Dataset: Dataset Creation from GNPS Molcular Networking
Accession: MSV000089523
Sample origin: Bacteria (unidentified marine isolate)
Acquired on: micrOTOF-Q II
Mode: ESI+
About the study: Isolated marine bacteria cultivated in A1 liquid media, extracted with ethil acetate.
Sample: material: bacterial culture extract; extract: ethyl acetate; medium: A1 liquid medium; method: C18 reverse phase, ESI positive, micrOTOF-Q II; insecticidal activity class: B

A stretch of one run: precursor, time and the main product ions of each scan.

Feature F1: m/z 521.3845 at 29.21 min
115.076  6
117.092  11
133.084  41
252.062  6
265.163  9
270.074  55
271.084  10
285.270  20
288.085  100
289.094  13
300.082  17
309.201  13
327.206  8
329.303  6
330.135  34
333.183  9
344.071  9
353.218  17
355.263  8
357.142  14
386.118  9
404.136  16
405.139  8
415.235  6
435.362  6
459.287  14
485.308  8
503.298  13

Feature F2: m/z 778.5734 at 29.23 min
95.082  4
111.938  5
117.098  7
131.068  5
185.811  4
262.183  9
289.181  4
291.217  8
299.191  4
299.726  8
300.224  4
305.249  6
307.261  4
335.250  5
357.144  8
365.255  4
385.227  4
398.152  4
416.400  4
423.313  4
532.387  4
569.393  16
570.403  15
627.446  8
629.718  4
761.505  9
762.569  7
778.567  100

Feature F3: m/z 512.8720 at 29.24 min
96.045  5
109.061  4
247.160  4
272.287  5
283.262  5
295.231  7
304.064  4
312.295  11
327.189  7
328.197  4
339.268  5
357.148  14
359.162  5
373.124  5
374.136  5
379.337  4
381.251  4
389.198  5
411.240  5
417.672  4
477.386  4
498.214  4
510.530  100
511.174  6
511.346  5

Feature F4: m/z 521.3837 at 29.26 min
89.052  8
97.099  6
117.090  20
133.085  100
176.094  7
177.110  9
265.168  17
270.078  31
283.173  10
285.277  31
288.085  46
309.198  16
327.195  18
329.305  27
330.128  5
330.306  7
344.068  8
353.224  14
354.231  7
397.244  15
404.135  5
415.252  10
441.267  12
459.280  8
503.300  26

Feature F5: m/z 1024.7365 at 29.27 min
95.046  1
111.113  1
113.063  1
117.087  3
118.095  1
119.102  1
133.085  6
147.120  1
277.210  1
285.289  1
306.368  1
329.292  1
353.212  1
357.151  2
378.135  1
397.246  1
423.316  1
458.062  1
470.102  1
534.825  1
691.281  1
796.915  1
836.806  1
1007.686  4
1008.723  1
1011.630  1
1019.141  1
1024.732  100

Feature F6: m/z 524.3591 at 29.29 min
111.126  10
117.089  18
127.147  13
133.085  100
134.084  18
283.169  22
283.258  15
285.279  49
308.287  15
309.187  19
327.210  27
329.306  39
330.306  17
333.185  26
353.211  27
355.225  11
357.131  11
397.245  17
406.249  16
419.239  12
421.236  11
441.268  13
459.289  14
503.290  18
522.580  17

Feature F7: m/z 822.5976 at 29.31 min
91.055  6
92.046  6
96.075  6
97.066  5
105.060  5
108.096  8
117.093  7
121.065  6
150.074  6
273.206  7
291.242  8
332.082  6
349.261  5
423.303  33
424.303  13
440.352  5
529.371  7
551.540  8
613.433  20
614.426  16
615.511  8
672.465  8
679.484  5
716.310  7
739.788  6
805.539  7
806.580  19
822.589  100

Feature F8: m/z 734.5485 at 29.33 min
105.068  51
121.061  21
133.095  21
261.226  28
280.198  37
307.241  30
335.257  40
341.277  21
352.824  19
361.734  19
443.254  29
453.259  29
521.416  20
525.374  61
526.386  43
540.248  24
583.420  54
584.427  50
593.543  67
594.556  27
683.080  20
691.299  30
717.505  61
718.510  46
719.511  42
731.535  74
732.548  100
732.836  62

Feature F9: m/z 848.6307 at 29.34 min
111.079  39
131.102  36
267.193  29
296.127  29
326.650  29
339.152  34
348.240  40
353.269  29
357.156  43
373.175  45
387.465  31
419.093  32
419.226  28
423.310  41
429.324  31
445.026  29
456.302  53
468.353  32
475.282  34
481.243  29
483.064  38
507.562  34
519.148  32
630.391  37
635.403  100
660.423  28
664.407  29
848.633  29

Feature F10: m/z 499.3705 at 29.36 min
89.056  7
111.117  9
117.090  13
130.041  6
131.070  8
133.086  100
261.220  6
265.160  12
283.171  23
285.279  28
291.232  20
305.237  14
309.188  21
327.201  10
329.311  19
330.303  6
349.261  8
353.216  17
357.150  8
384.218  9
395.226  7
397.240  11
415.270  10
421.243  6
441.271  10
459.284  21
483.362  6
484.372  6

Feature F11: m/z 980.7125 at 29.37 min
104.978  2
115.084  2
117.087  4
133.087  7
330.312  2
353.213  3
357.154  6
358.166  2
371.216  1
447.269  2
462.462  2
485.289  1
487.312  2
526.506  2
564.885  2
607.456  2
650.467  2
736.506  2
809.531  2
816.531  2
832.571  3
844.250  2
963.670  8
964.697  9
965.692  4
976.981  2
978.030  2
980.710  100

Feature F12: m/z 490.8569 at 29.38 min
95.078  6
97.099  5
105.072  5
124.078  6
149.100  7
271.173  6
287.314  7
292.211  6
311.340  7
318.219  6
323.215  6
330.244  7
331.291  5
334.243  6
341.260  10
353.209  5
356.073  6
357.147  100
358.155  19
396.362  6
398.171  6
400.298  6
443.330  6
456.344  5
457.318  6
473.409  7
488.461  13
489.261  8

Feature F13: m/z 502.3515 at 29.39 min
89.058  45
105.073  33
117.080  24
133.084  100
261.215  75
283.175  34
285.285  51
286.274  36
291.237  43
301.251  35
305.247  62
309.196  68
325.196  29
327.197  48
329.297  41
330.309  25
333.180  28
371.220  27
373.339  21
375.192  27
415.250  45
421.248  32
459.270  21
460.280  30
467.326  21
483.379  24
485.357  43
500.349  27

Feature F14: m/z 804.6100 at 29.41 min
110.060  13
283.978  10
308.679  9
316.107  10
339.288  8
354.229  8
358.163  9
405.197  10
440.308  10
459.082  9
471.290  8
485.322  11
490.168  9
531.275  10
535.898  9
536.440  8
559.297  10
586.409  8
590.463  9
591.356  38
592.371  45
593.354  14
603.521  21
625.532  14
638.327  9
651.029  13
659.676  9
804.601  100

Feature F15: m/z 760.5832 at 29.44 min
104.100  3
117.087  2
121.065  3
125.000  4
133.084  3
277.881  2
291.218  3
304.243  2
307.282  3
313.097  2
316.124  4
317.699  2
357.139  4
411.141  2
423.307  3
475.340  3
510.514  4
512.558  3
547.335  25
548.332  4
640.886  2
727.490  2
743.500  2
744.559  3
757.449  2
758.529  3
758.853  2
760.577  100

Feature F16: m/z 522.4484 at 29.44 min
110.071  6
130.167  14
145.122  38
176.101  8
270.071  55
271.074  6
283.255  9
285.281  7
288.087  100
289.106  9
297.073  8
300.085  12
309.275  6
310.196  6
311.099  7
327.204  7
332.133  5
344.078  21
357.142  8
386.116  19
404.129  15
446.180  8
447.188  5
484.328  8
503.419  6
504.264  5
520.177  53
520.552  7

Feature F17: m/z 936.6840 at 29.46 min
117.121  28
133.082  29
134.082  26
271.031  23
292.048  28
305.241  32
329.285  33
330.302  22
357.151  47
420.140  23
441.316  24
482.812  30
523.375  25
573.262  24
589.408  21
627.451  24
637.480  23
691.303  22
692.292  21
762.492  27
773.901  23
848.723  23
917.523  21
920.678  100
921.665  80
922.500  34
922.668  61
923.676  29

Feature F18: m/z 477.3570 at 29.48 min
89.052  16
97.098  9
105.062  8
111.126  6
133.085  100
177.112  7
268.181  7
275.218  9
283.170  28
285.281  28
309.203  13
311.189  6
313.276  7
327.203  26
329.300  19
333.199  11
340.212  13
353.210  30
371.224  9
377.218  6
397.253  10
415.241  28
442.325  6
459.284  31
461.357  7
475.281  12

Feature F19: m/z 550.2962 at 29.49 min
97.062  1
105.070  2
107.082  1
117.094  2
133.093  1
173.062  2
266.152  8
267.161  1
297.141  1
334.217  1
335.226  1
357.137  1
374.139  1
390.171  1
410.174  1
424.194  3
434.171  1
438.197  1
447.287  1
452.175  1
463.233  1
464.245  1
467.241  1
492.259  2
493.246  1
506.264  1
548.604  1
550.297  100

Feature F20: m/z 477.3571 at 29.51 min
117.090  17
131.071  9
133.084  100
134.092  9
135.090  7
265.158  13
267.172  12
275.217  10
283.178  17
285.271  32
289.164  10
309.188  34
310.194  8
313.292  8
327.209  8
329.300  30
333.182  10
347.307  12
353.216  20
362.222  13
371.221  16
395.215  7
397.240  13
415.257  12
457.327  8
459.278  48
459.438  8

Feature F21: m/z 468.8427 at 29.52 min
91.049  22
93.068  17
105.071  18
107.081  14
116.067  20
117.065  22
131.076  15
155.815  16
251.045  27
280.090  21
283.160  21
293.235  17
296.316  15
299.185  18
305.203  16
323.340  15
332.269  17
333.276  17
360.258  20
422.430  29
429.285  19
431.269  16
437.373  46
444.134  34
449.357  16
466.335  15
466.520  100
467.310  26

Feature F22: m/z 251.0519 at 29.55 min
137.095  23
228.370  27
251.051  100

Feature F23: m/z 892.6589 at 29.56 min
107.080  36
117.085  32
142.164  48
221.146  31
267.086  42
277.287  34
339.250  50
341.276  31
349.293  35
353.157  30
355.223  41
365.267  32
397.371  30
409.334  37
423.290  66
471.884  30
483.272  35
484.362  36
504.280  39
506.370  38
536.584  53
563.491  32
574.348  31
680.590  43
692.290  31
876.641  47
877.622  100
878.657  63

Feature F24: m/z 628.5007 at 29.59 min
133.090  8
291.228  6
313.209  4
335.259  5
335.751  5
355.208  20
357.140  7
415.252  100
416.261  22
417.266  5
481.342  7
610.574  4
611.550  5
615.444  17
628.495  35

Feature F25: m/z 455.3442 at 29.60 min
95.042  13
101.058  7
117.124  7
133.087  36
161.126  7
265.172  8
273.028  85
305.249  88
306.244  17
309.199  6
309.313  12
310.190  7
311.256  7
313.207  6
329.304  23
340.220  6
397.401  7
413.183  100
413.436  6
414.182  31
415.255  23
419.316  9
435.359  7
436.364  13
437.228  7
442.271  7

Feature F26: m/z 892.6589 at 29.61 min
107.057  14
117.090  29
133.091  27
136.108  14
198.049  15
270.029  55
329.319  37
353.201  25
397.237  20
398.237  18
424.327  17
459.274  23
487.552  15
535.569  18
536.539  22
543.384  15
564.390  15
612.501  15
617.380  15
646.645  16
670.161  24
700.512  17
830.474  20
860.392  18
860.807  20
876.648  50
877.615  100
878.619  27

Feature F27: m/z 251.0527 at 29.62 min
95.053  11
103.001  9
130.966  5
152.058  11
173.160  10
200.935  4
232.198  6
233.029  12
251.050  100

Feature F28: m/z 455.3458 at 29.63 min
89.061  8
91.051  9
103.043  7
133.088  74
151.099  7
177.111  14
261.210  7
265.158  11
271.146  13
273.027  86
273.142  7
274.045  9
274.144  8
285.284  13
287.061  8
305.245  68
306.253  13
309.186  21
318.194  8
327.207  12
329.303  16
353.211  12
412.208  9
413.184  100
413.341  12
414.184  52
415.233  17
453.313  11

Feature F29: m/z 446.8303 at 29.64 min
96.943  47
115.054  40
269.208  41
275.038  33
281.284  41
287.240  55
289.247  46
301.275  36
307.220  36
310.206  38
325.251  31
344.108  34
346.193  30
349.297  38
362.289  39
363.294  46
383.374  34
384.333  31
395.299  41
410.367  29
411.321  53
412.358  43
413.164  41
413.372  29
418.317  45
431.345  74
444.422  54
445.329  100

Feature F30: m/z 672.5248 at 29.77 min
283.267  5
284.291  6
415.259  5
459.278  100
460.285  22
461.280  5
655.488  6
672.523  72

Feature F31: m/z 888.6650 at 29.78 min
97.024  56
131.104  50
171.145  56
262.105  48
269.102  48
285.077  44
299.728  56
309.264  52
335.767  70
370.380  52
389.254  100
408.293  44
415.266  56
416.787  52
419.153  49
420.215  45
435.371  54
465.332  46
467.846  54
500.538  55
501.342  86
512.354  55
527.072  73
577.529  55
598.449  50
682.503  52
703.251  60
857.541  48

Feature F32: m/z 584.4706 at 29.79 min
105.070  6
283.171  4
291.228  24
293.213  4
309.194  4
311.181  18
327.191  4
327.287  5
371.225  100
372.231  16
396.419  6
397.417  6
471.352  7
551.523  5
552.483  4
567.430  5
571.424  14
582.401  4
584.472  22

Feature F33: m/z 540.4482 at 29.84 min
283.193  5
292.061  13
311.185  4
327.201  100
328.207  10
527.381  4
537.566  5
538.417  6
538.585  58
540.448  6

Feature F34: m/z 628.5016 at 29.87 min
283.263  13
357.148  5
415.254  100
416.253  20
628.497  37

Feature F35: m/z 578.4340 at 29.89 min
97.057  14
117.091  27
270.069  14
291.216  56
296.105  26
309.218  19
349.258  37
360.142  15
367.270  17
387.153  25
396.232  17
401.160  18
403.183  13
407.302  37
425.301  12
434.217  12
447.155  22
451.131  12
465.336  21
478.132  100
479.136  24
487.272  31
492.155  14
520.190  13
531.274  12
531.421  15
547.320  14
576.569  23

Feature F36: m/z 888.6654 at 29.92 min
101.058  56
115.056  32
116.085  43
129.090  44
173.172  41
307.697  47
311.216  51
318.161  41
327.217  39
328.743  100
350.759  47
351.288  61
411.135  38
423.299  42
429.284  38
455.820  36
461.345  39
463.784  48
472.339  35
556.373  37
691.290  41
697.483  37
701.368  37
749.300  45
794.509  39
807.517  34
852.482  53
872.664  49

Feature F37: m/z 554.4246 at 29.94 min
99.039  9
103.041  45
283.263  8
285.007  8
285.280  27
286.285  7
295.175  13
297.187  11
313.181  81
314.184  9
323.174  10
327.209  11
329.299  23
330.310  10
341.178  75
343.269  7
355.064  7
371.205  8
479.379  11
517.408  9
520.592  11
537.400  52
538.407  17
550.610  8
551.623  26
552.387  8
552.593  25
554.420  100

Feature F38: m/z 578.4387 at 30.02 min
105.000  10
115.074  25
117.090  100
262.190  14
291.224  81
292.220  23
308.237  11
320.726  10
345.200  11
349.264  48
350.250  9
367.269  32
389.244  15
407.301  36
408.319  13
424.317  12
425.307  22
426.323  9
465.340  42
466.339  10
478.136  11
482.363  12
483.348  21
523.369  16
525.381  11
531.403  17
576.357  14
576.462  9

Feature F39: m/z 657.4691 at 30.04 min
95.081  69
109.097  48
113.058  40
115.076  34
133.078  49
259.234  30
268.149  31
275.274  46
279.174  41
294.291  51
295.081  34
309.195  54
337.303  54
349.765  33
353.207  63
381.341  49
384.222  31
409.284  38
425.330  39
456.811  34
459.291  100
487.379  35
543.334  33
639.455  43
641.489  36
648.943  56
654.450  46
655.397  38

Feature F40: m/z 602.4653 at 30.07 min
105.075  13
109.092  13
133.079  16
261.219  13
274.234  16
291.237  29
293.174  18
305.249  100
306.250  32
307.264  17
311.184  97
312.194  16
326.199  15
331.262  14
335.248  29
345.284  24
357.156  17
369.229  15
393.286  14
411.311  15
441.323  19
451.343  34
452.353  20
509.375  14
585.439  100
586.430  37
587.441  18
602.462  99

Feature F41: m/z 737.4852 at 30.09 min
101.064  7
107.071  10
133.085  14
265.175  9
291.222  16
305.257  8
307.251  13
316.109  9
323.269  10
349.263  8
357.127  7
360.745  8
399.231  35
400.236  15
423.291  9
443.267  8
525.380  16
526.386  9
527.393  9
583.436  8
584.438  8
593.560  9
717.516  15
718.509  10
734.535  33
734.798  8
735.551  49
737.486  100

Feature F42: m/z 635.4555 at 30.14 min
95.084  30
109.093  65
117.091  19
121.098  20
123.113  25
130.035  29
133.085  100
265.169  24
269.718  22
275.281  23
283.169  21
291.229  21
309.195  22
312.285  20
323.248  21
327.198  21
327.750  19
335.245  21
337.312  21
353.220  37
380.325  19
381.324  19
397.266  32
425.356  28
441.266  25
503.307  20
617.423  21
633.422  41

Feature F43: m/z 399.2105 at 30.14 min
95.076  5
98.100  3
101.060  3
105.066  3
107.086  5
113.091  3
119.083  3
121.094  6
137.103  3
277.212  17
283.224  6
291.022  3
291.964  3
295.222  21
299.145  5
300.294  3
348.279  3
349.301  5
349.912  4
357.147  36
358.145  14
359.133  4
365.306  8
379.388  3
381.122  3
381.311  8
397.322  5
399.207  100

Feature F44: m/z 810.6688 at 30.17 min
117.088  10
121.062  8
145.119  10
289.241  11
291.256  9
311.293  73
312.292  12
313.273  100
314.277  16
315.280  10
331.279  8
361.300  11
362.295  12
423.298  26
429.422  6
433.358  6
434.339  8
505.410  6
506.423  5
523.464  7
539.283  16
548.525  8
551.501  46
552.494  12
677.486  13
723.593  6
795.648  7
796.511  7

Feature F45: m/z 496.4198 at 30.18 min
283.173  6
494.564  100

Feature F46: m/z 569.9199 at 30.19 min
123.073  18
265.265  26
269.724  11
272.152  16
273.160  12
299.350  28
315.174  11
317.206  12
327.208  19
358.151  21
369.202  14
371.222  53
372.241  13
407.304  15
426.369  20
485.338  12
497.364  12
535.324  11
549.532  34
551.442  18
552.420  19
553.410  14
554.406  22
566.638  11
566.740  15
567.347  13
567.625  100
568.409  19

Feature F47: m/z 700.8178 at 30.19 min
95.080  37
109.105  33
113.093  48
265.154  33
277.216  70
295.219  100
295.695  77
313.307  44
335.221  40
339.250  32
351.129  33
351.274  59
353.229  35
357.156  53
358.329  37
369.271  52
461.325  41
465.299  31
503.306  55
531.407  31
541.364  37
563.496  37
575.373  37
618.401  43
635.409  43
680.610  48
697.474  47
698.519  48

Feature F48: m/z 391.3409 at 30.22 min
77.036  22
95.043  43
99.040  17
102.119  14
103.068  41
105.065  33
119.082  36
121.107  28
149.027  72
152.061  35
251.054  35
255.837  16
268.267  32
269.285  37
293.122  23
302.186  35
306.275  29
313.134  26
318.234  36
334.348  28
355.103  21
373.260  80
374.100  45
375.366  33
376.148  27
389.095  41
389.275  27
391.337  100

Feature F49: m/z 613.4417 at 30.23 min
95.080  10
109.098  24
117.089  12
133.084  24
282.053  10
283.053  12
283.263  48
284.265  19
285.020  11
287.012  14
300.065  12
309.192  14
353.216  14
355.067  77
356.070  50
357.068  21
358.069  15
359.052  10
371.213  17
395.356  11
415.247  17
416.256  16
466.504  18
577.517  13
610.567  76
611.172  14
611.585  100
613.433  15

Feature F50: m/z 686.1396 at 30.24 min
89.057  8
117.087  10
133.084  23
161.086  7
287.253  7
293.213  9
301.280  8
307.224  8
309.200  13
310.191  7
313.310  20
319.764  13
335.180  10
336.169  8
353.212  16
355.210  12
357.145  100
357.336  16
358.155  19
359.152  12
373.130  9
398.179  7
481.350  15
487.311  18
503.321  8
673.482  26
683.447  7
684.566  10

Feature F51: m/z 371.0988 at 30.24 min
101.068  12
106.085  100
109.055  7
117.869  12
120.118  8
264.136  9
267.003  9
281.236  17
282.241  9
285.012  13
299.291  8
310.988  7
311.301  36
315.185  8
317.235  11
321.232  9
324.321  32
325.250  8
328.054  8
352.253  8
353.257  11
353.408  10
354.382  14
355.078  13
355.224  7
368.408  10
369.292  85
369.410  89
